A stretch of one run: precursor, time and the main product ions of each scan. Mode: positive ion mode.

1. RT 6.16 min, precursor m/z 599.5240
Major (over 20%): 306.279,319.226,321.240,322.274
Minor (up to 20%): 323.266,324.294,340.285

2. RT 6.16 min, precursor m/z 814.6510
Major (over 20%): 184.074
Minor (up to 20%): 86.097,125.001,185.074,535.300

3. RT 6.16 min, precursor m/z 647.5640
Major (over 20%): 184.073,337.274
Minor (up to 20%): 93.072,121.100,123.120,177.057,185.081,261.222,279.224,279.239,293.251,335.265,339.246,351.287,367.281,381.079,479.284,519.372,533.416,603.366,604.363,615.495,615.516,616.479,616.516,629.458,630.453,631.448

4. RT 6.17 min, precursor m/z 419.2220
Major (over 20%): 137.095,143.091,145.101,157.099,165.090,173.144,175.114,187.143,199.150,201.166,211.153,216.022,239.106,239.130,256.217,263.081,263.159,269.224,317.175,321.241,342.276,373.065,374.266,379.261,401.281,401.315,403.303,405.288

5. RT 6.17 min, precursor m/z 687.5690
Major (over 20%): 184.075
Minor (up to 20%): 86.101,161.140

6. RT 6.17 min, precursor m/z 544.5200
Major (over 20%): 262.253
Minor (up to 20%): 263.256,264.255,485.262

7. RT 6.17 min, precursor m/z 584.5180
Major (over 20%): 139.009,147.045,250.255,262.254,304.261,306.281,322.279,324.290,358.291,404.361,438.128,485.303,502.336,541.475,544.277,545.282,545.311,566.487,567.512
Minor (up to 20%): 124.112,186.149,261.218,294.282,295.209,321.302,401.676,439.340,569.403

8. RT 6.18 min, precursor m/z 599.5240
Major (over 20%): 306.279,321.241,322.274
Minor (up to 20%): 319.223,323.274,324.290,340.282

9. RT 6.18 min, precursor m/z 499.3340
Major (over 20%): 443.271,444.274,499.332
Minor (up to 20%): 331.146,387.209,388.210,445.280

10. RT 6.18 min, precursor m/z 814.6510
Major (over 20%): 184.073
Minor (up to 20%): 86.095,124.998

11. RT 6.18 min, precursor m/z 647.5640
Major (over 20%): 184.073,615.495
Minor (up to 20%): 86.097,91.057,123.115,124.997,125.100,133.100,149.135,177.055,184.195,234.227,261.220,334.173,336.262,337.273,350.159,353.165,353.228,353.265,379.152,486.350,491.369,524.281,536.301,617.514,630.394,631.426

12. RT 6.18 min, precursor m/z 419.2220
Major (over 20%): 67.055,107.084,119.081,121.102,137.008,145.104,158.113,159.117,185.006,203.144,211.139,211.155,215.152,249.173,251.179,267.214,281.220,295.244,319.240,321.222,323.248,329.237,335.403,354.206,375.264,379.209,401.350,404.325

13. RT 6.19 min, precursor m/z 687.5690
Major (over 20%): 184.074
Minor (up to 20%): 86.099,124.992,125.004,389.203

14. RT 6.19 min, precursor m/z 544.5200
Major (over 20%): 262.252
Minor (up to 20%): 263.257

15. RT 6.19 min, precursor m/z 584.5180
Major (over 20%): 214.171,303.169,304.265,305.267,306.280,307.282,322.272,323.263,566.497
Minor (up to 20%): 167.037,234.181,253.209,254.218,262.254,304.069,326.313,331.288,334.276,350.275,416.037,442.273,447.337,505.237,523.437,567.491,568.431,569.433,570.525

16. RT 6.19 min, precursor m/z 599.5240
Major (over 20%): 306.279,321.242,322.274
Minor (up to 20%): 319.227,323.277,339.288,340.286,543.464

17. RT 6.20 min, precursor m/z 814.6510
Major (over 20%): 184.073
Minor (up to 20%): 86.097,124.999,185.077,535.285

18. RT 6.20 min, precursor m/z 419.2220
Major (over 20%): 107.088,121.100,137.131,175.108,175.147,185.133,187.151,201.163,213.160,225.158,226.166,243.214,253.200,281.190,283.351,333.242,337.260,363.306,364.294,378.670,400.264,403.330

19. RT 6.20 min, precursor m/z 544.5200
Major (over 20%): 262.254,263.256
Minor (up to 20%): 353.111

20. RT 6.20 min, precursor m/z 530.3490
Major (over 20%): 530.352
Minor (up to 20%): 81.069,99.089,121.101,131.089,135.118,136.061,149.138,164.150,177.018,195.137,199.150,221.156,233.229,239.048,250.250,250.269,252.119,313.244,314.941,328.217,459.360,479.350,497.289,499.345,511.322,515.290,515.404

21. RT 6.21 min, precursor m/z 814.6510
Major (over 20%): 184.073
Minor (up to 20%): 86.096,125.001,185.079,535.283

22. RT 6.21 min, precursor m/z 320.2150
Major (over 20%): 280.263,281.051,282.054,304.189
Minor (up to 20%): 281.264,283.053

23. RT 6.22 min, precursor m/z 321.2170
Major (over 20%): 280.263,281.051
Minor (up to 20%): 281.266,282.045,283.053,304.188

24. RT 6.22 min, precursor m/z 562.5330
Major (over 20%): 262.251,521.315,522.318
Minor (up to 20%): 81.069,250.256,263.257,264.269,279.234,280.264,282.270,300.293,544.493,544.518

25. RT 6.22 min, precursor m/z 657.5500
Major (over 20%): 163.039
Minor (up to 20%): 71.088,117.035,134.092,135.049,164.044,251.034,251.181,273.187,293.203,309.218,322.259,334.235,337.273,347.176,363.170,370.181,417.095,472.341,557.420,611.217

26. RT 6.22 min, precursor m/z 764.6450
Major (over 20%): 163.037,184.070,241.985,277.215,489.341,560.231,574.468,600.381,675.326

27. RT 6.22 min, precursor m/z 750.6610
Major (over 20%): 262.253,263.256,570.522
Minor (up to 20%): 233.226,245.231,250.259,280.265,571.514,571.536,572.538,573.543,588.532,588.554,589.543,613.471,613.501

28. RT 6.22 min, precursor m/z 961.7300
Major (over 20%): 390.261,681.339,681.384,683.342,683.376
Minor (up to 20%): 163.037,246.136,335.126,339.286,463.409,682.336,683.447,684.365,798.983,799.518,822.315,942.525,949.172

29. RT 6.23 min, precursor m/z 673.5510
Major (over 20%): 184.072,585.415,655.496
Minor (up to 20%): 86.095,145.027,177.176,181.055,280.256,294.175,302.209,304.269,340.291,361.155,365.189,391.245,425.711,556.406,573.421,586.380,586.413,611.613,626.708,655.474,656.480,658.173,671.446,671.824,673.556

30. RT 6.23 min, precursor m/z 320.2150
Major (over 20%): 280.261,281.056
Minor (up to 20%): 181.962,245.184,279.091,282.053

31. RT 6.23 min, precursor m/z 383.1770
Major (over 20%): 120.093,135.119,161.132,174.110,175.107,189.092,199.145,203.178,209.041,215.044,230.129,249.171,260.151,310.229,311.298,316.214,323.661,325.252,327.129,327.142,331.145,341.080,342.212,343.017,343.170,343.209,343.232,365.295

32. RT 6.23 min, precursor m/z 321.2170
Major (over 20%): 280.263,281.056,281.267,305.186
Minor (up to 20%): 223.153,223.985,241.892,245.227,264.249,279.093,282.045,284.296,284.309,304.182,304.195,305.207,307.197

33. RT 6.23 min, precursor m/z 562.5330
Major (over 20%): 262.254,521.314,522.320
Minor (up to 20%): 250.253,263.251,263.265,279.231,280.264,300.291,523.322,532.509,544.512,545.516

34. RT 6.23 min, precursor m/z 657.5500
Major (over 20%): 163.038
Minor (up to 20%): 117.036,133.090,135.047,138.136,145.027,164.044,168.073,171.112,181.123,193.128,245.228,248.122,290.162,316.225,332.221,385.315,390.197,404.242,448.299,465.310,536.646,593.503,606.317,625.396,627.715,635.374,636.466

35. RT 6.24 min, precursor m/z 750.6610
Major (over 20%): 262.253,570.522,572.538
Minor (up to 20%): 245.225,250.250,263.257,263.272,558.523,571.517,571.543,573.554,588.532,589.546,613.478

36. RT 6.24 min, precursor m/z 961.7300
Major (over 20%): 173.047,185.026,371.263,378.201,409.305,487.225,615.473,681.345,682.325,683.345,886.397,934.703,946.736
Minor (up to 20%): 247.176,261.223,943.777

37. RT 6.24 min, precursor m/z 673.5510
Major (over 20%): 184.072,335.223,585.405
Minor (up to 20%): 86.097,185.018,190.960,227.052,298.237,314.992,337.162,337.276,392.242,393.262,429.246,431.223,434.227,469.329,501.389,557.415,562.308,585.168,586.412,623.339,627.267,635.420,644.395,646.447,671.491

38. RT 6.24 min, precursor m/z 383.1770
Major (over 20%): 83.090,131.093,147.115,149.027,163.147,180.135,219.101,241.139,267.119,274.069,300.764,301.136,314.200,316.212,331.219,341.363,342.093,342.216,345.148,351.205,364.187,365.249,368.359,368.387,379.329

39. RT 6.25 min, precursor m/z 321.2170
Major (over 20%): 182.018,199.107,266.992,281.052,282.052,282.267
Minor (up to 20%): 81.073,142.083,144.112,155.110,180.953,182.957,223.985,224.199,238.945,241.887,259.031,267.010,267.154,280.047,280.063,280.260,281.118,283.051,284.295,302.990,304.190,305.262

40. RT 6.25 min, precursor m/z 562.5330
Major (over 20%): 262.253,521.316,522.319
Minor (up to 20%): 245.229,250.256,263.255,279.229,280.264,281.266,300.288,523.320,544.514,545.500

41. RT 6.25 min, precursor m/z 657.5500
Major (over 20%): 117.032,145.027,163.039
Minor (up to 20%): 83.089,89.062,91.068,107.052,133.088,135.046,184.077,227.196,246.149,293.178,308.113,337.263,346.209,379.115,409.241,431.753,467.056,502.328,523.839,543.487,562.507,596.575,627.455,640.366,641.395

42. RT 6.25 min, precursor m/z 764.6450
Major (over 20%): 67.052,184.080,240.230,283.044,283.267,368.342,385.119,481.407,487.330,583.161,589.489,601.389,610.371,623.499,625.616,645.453,702.491,719.313

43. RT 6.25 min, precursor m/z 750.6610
Major (over 20%): 262.251,570.522,572.541
Minor (up to 20%): 133.106,155.153,183.116,245.228,250.253,263.257,264.270,280.264,558.517,558.538,571.530,588.534,589.527,613.472,613.498

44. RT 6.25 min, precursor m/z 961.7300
Major (over 20%): 681.353,682.358,683.356,799.393
Minor (up to 20%): 147.115,149.139,154.965,184.080,216.976,285.106,299.111,318.247,328.189,330.134,337.252,359.221,386.150,407.272,436.340,516.246,608.126,624.035,643.270,732.292,800.518,944.748,959.796,961.733

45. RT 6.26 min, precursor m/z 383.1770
Major (over 20%): 172.981,179.105,244.079,245.150,254.865,257.105,270.141,295.210,302.191,311.295,331.154,338.239,341.100,341.212,341.362,343.119,343.145,344.160,350.279,351.140,354.248,365.280,373.187

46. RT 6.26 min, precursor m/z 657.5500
Major (over 20%): 145.027,163.040,227.199,321.237
Minor (up to 20%): 70.043,135.044,135.115,164.046,177.059,206.123,216.966,236.122,275.200,276.188,341.217,378.299,408.189,456.301,497.273,510.417,557.416,565.308,568.220,577.303,586.197,624.407,640.649,642.487

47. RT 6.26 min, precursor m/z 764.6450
Major (over 20%): 184.072,209.117,264.250,279.260,309.125,328.251,464.408,568.284,600.366

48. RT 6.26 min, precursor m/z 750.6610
Major (over 20%): 262.254,570.531
Minor (up to 20%): 179.143,245.226,263.244,263.258,473.145,558.531,560.546,570.510,571.528,572.530,572.562,588.537,613.486

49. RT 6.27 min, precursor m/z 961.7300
Major (over 20%): 132.093,136.061,407.275,575.424,681.347,682.346,683.361,785.626
Minor (up to 20%): 263.247,284.122,291.189,291.238,315.236,335.108,338.097,344.259,516.159,612.344,662.330,669.572,684.372,798.488,799.294,799.519,876.418,891.677,946.473,947.038

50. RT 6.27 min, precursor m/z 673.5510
Major (over 20%): 184.075,585.412,586.414
Minor (up to 20%): 86.093,94.025,97.068,147.115,177.060,234.070,265.078,295.238,335.226,336.227,337.232,339.271,347.157,353.161,375.263,377.228,431.235,433.283,557.438,573.413,587.427,588.434,655.472,655.503,671.460

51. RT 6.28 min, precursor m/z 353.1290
Major (over 20%): 156.978,158.995,170.995,172.991,185.008,297.102,299.095,311.117,312.324,313.107
Minor (up to 20%): 95.081,98.974,112.988,124.988,143.006,153.020,160.976,161.056,181.160,183.014,185.118,187.007,201.035,223.111,227.057,240.091,257.074,311.026

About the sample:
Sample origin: Lecanicillium psalliotae
MS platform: Xevo TQ MS
Strain: H35
Medium: brown rice
Project: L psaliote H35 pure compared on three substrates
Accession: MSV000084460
